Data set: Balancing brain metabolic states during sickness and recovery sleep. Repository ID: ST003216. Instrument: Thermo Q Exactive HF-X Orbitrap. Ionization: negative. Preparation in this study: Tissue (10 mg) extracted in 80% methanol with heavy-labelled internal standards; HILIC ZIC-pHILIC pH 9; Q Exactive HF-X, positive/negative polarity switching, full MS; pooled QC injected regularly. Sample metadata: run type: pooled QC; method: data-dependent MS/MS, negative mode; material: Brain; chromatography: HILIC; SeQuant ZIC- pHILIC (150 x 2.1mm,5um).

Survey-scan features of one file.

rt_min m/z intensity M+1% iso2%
0.05 91.0220 6.4e6 - -
0.07 93.0345 4.6e6 - -
0.11 87.0451 3.9e6 - -
0.13 101.0607 4.7e6 - -
0.16 91.0221 6.4e6 - -
0.16 143.1076 4.0e6 - -
0.16 138.0195 3.8e6 - -
0.17 174.0407 3.4e6 - -
0.21 106.0409 2.4e6 - -
0.23 115.0763 5.5e6 - -
0.23 166.9935 1.3e6 - -
0.26 91.0220 6.4e6 - -
0.26 101.0607 4.9e6 - -
0.26 93.0345 4.9e6 - -
0.26 121.0294 4.8e6 - -
0.26 174.0406 3.4e6 - -
0.26 112.0515 1.9e6 - -
0.29 165.0407 6.4e5 - -
0.32 166.9936 1.2e6 - -
0.33 255.2329 3.2e6 - -
0.33 112.0515 1.7e6 - -
0.36 85.0295 1.1e6 - -
0.37 93.0345 4.6e6 - -
0.39 171.1389 1.8e6 - -
0.42 106.0410 2.7e6 - -
0.42 237.1243 2.1e6 - -
0.42 84.0090 1.5e6 - -
0.43 91.0220 6.3e6 - -
0.43 121.0294 4.8e6 - -
0.43 128.0352 4.7e6 - -
0.43 87.0451 4.3e6 - -
0.43 255.2328 3.1e6 - -
0.43 112.0515 1.9e6 - -
0.43 166.9936 1.4e6 - -
0.43 154.0872 5.4e5 - -
0.45 101.0607 5.0e6 - -
0.45 89.0243 1.8e6 - -
0.45 112.9854 9.5e5 - -
0.46 115.0399 1.1e6 - -
0.51 138.0195 3.8e6 - -
0.51 165.0406 6.9e5 - -
0.54 93.0345 4.8e6 - -
0.54 101.0243 6.0e5 - -
0.55 106.0409 5.8e6 4 -
0.55 107.0362 2.7e6 - -
0.55 109.0406 2.1e6 - -
0.55 132.0565 1.4e6 - -
0.55 163.0621 1.0e6 - -
0.55 121.0518 9.3e5 - -
0.55 148.0515 9.3e5 - -
0.55 134.0359 8.0e5 - -
0.55 91.0300 7.5e5 - -
0.55 133.0518 7.4e5 - -
0.55 145.0518 7.3e5 - -
0.55 136.0514 7.2e5 - -
0.55 83.0250 6.9e5 - -
0.55 120.0566 6.3e5 - -
0.55 122.0358 6.2e5 - -
0.55 131.0361 6.0e5 - -
0.56 112.0515 2.3e6 - -
0.59 87.0450 4.0e6 - -
0.62 115.0763 5.6e6 - -
0.62 93.0344 4.8e6 - -
0.62 116.9284 3.1e6 - -
0.62 135.9448 1.6e6 - -
0.64 93.0012 8.4e5 - -
0.67 93.0344 4.7e6 - -
0.68 169.0981 8.6e5 - -
0.71 116.9283 4.8e6 - -
0.71 128.0351 4.6e6 - -
0.74 157.1232 5.0e6 - -
0.74 93.0345 4.6e6 - -
0.75 116.9283 6.0e6 - -
0.75 87.0450 4.2e6 - -
0.75 106.0409 2.3e6 5 -
0.77 101.0242 5.5e5 - -
0.78 174.0405 3.1e6 - -
0.78 129.0919 2.9e6 - -
0.78 171.1388 1.8e6 - -
0.78 166.9935 1.5e6 - -
0.78 115.0399 1.0e6 - -
0.78 93.0012 9.0e5 - -
0.80 135.9449 1.8e6 4 43
0.83 116.9284 7.0e6 - -
0.83 219.1752 3.4e6 - -
0.83 84.0090 1.4e6 - -
0.84 128.0352 4.1e6 - -
0.84 87.0450 4.1e6 - -
0.84 118.9180 5.8e5 - -
0.86 121.0293 4.8e6 - -
0.86 135.9449 1.8e6 - -
0.87 128.0351 4.4e6 - -
0.87 174.0406 3.1e6 - -
0.87 112.0515 2.0e6 - -
0.90 101.0607 4.8e6 - -
0.91 87.0450 4.1e6 - -
0.91 255.2328 3.2e6 - -
0.91 129.0919 3.0e6 - -
0.93 115.0763 5.8e6 - -
0.93 216.8535 5.7e5 - -
